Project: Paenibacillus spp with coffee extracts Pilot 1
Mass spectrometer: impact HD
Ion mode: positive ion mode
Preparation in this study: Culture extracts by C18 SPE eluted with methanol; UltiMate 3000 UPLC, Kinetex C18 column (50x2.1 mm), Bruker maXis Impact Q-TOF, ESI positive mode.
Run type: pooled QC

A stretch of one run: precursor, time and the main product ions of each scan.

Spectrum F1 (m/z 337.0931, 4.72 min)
(98.937 0.721) (116.950 0.260) (176.038 0.256) (186.971 0.389) (256.948 0.519) (274.956 1.000) (292.969 0.481) (308.078 0.508)

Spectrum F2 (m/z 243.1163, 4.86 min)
(70.023 0.054) (98.937 1.000) (99.942 0.026) (116.951 0.386) (120.047 0.118) (120.945 0.054) (124.052 0.041) (134.965 0.093) (148.054 0.028) (152.980 0.051) (154.044 0.102) (157.984 0.029)

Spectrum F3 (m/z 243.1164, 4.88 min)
(98.023 0.049) (98.937 1.000) (116.952 0.408) (120.046 0.153) (124.053 0.041) (134.965 0.213) (152.979 0.087) (154.044 0.185) (157.983 0.039) (172.086 0.036) (176.981 0.040) (243.115 0.112)

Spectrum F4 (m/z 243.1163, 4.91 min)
(71.907 0.050) (98.023 0.103) (98.937 1.000) (116.951 0.596) (118.952 0.038) (120.045 0.170) (120.946 0.044) (124.053 0.052) (134.963 0.225) (139.970 0.041) (152.976 0.147) (153.036 0.049) (154.047 0.096)

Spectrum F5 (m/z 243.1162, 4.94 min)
(98.937 1.000) (116.951 0.490) (120.046 0.105) (124.055 0.068) (134.964 0.156) (154.046 0.106) (172.084 0.042) (176.951 0.033) (243.113 0.047)

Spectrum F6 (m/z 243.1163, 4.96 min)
(98.938 1.000) (102.933 0.046) (103.016 0.036) (116.950 0.489) (120.048 0.131) (134.965 0.101) (152.978 0.068) (154.044 0.143)

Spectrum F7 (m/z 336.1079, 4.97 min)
(98.937 0.052) (104.956 0.150) (289.088 0.060) (292.965 0.046) (313.088 0.049) (331.111 0.056) (336.109 1.000)

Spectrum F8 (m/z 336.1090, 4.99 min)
(98.938 0.129) (233.130 0.044) (256.946 0.044) (274.953 0.065) (308.073 0.104) (336.108 1.000)

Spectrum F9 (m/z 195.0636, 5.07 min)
(70.021 0.028) (83.018 0.073) (98.022 0.039) (109.003 0.061) (110.035 0.253) (123.009 0.202) (138.035 1.000) (139.038 0.050) (154.043 0.037) (195.062 0.242)

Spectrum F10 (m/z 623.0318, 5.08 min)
(287.931 0.050) (289.927 0.057) (290.910 0.056) (291.923 0.052) (331.941 0.138) (351.949 0.088) (393.961 0.233) (395.960 0.051) (413.969 0.155) (415.965 0.137) (455.982 0.201) (457.977 0.060) (475.987 0.214) (477.985 0.374) (540.003 1.000) (541.007 0.089) (558.014 0.330) (623.032 0.792)

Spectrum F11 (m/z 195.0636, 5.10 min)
(70.021 0.027) (81.003 0.024) (83.020 0.109) (98.022 0.037) (109.003 0.058) (110.035 0.266) (123.009 0.190) (132.927 0.023) (138.035 1.000) (139.037 0.053) (154.044 0.051) (195.064 0.256)

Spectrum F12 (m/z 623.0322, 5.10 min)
(287.931 0.047) (289.928 0.082) (329.945 0.050) (331.941 0.143) (351.949 0.090) (353.945 0.068) (373.957 0.041) (393.961 0.235) (413.968 0.143) (415.964 0.138) (455.982 0.207) (457.979 0.053) (475.988 0.198) (477.984 0.379) (540.004 1.000) (541.006 0.101) (558.014 0.323) (623.032 0.861)
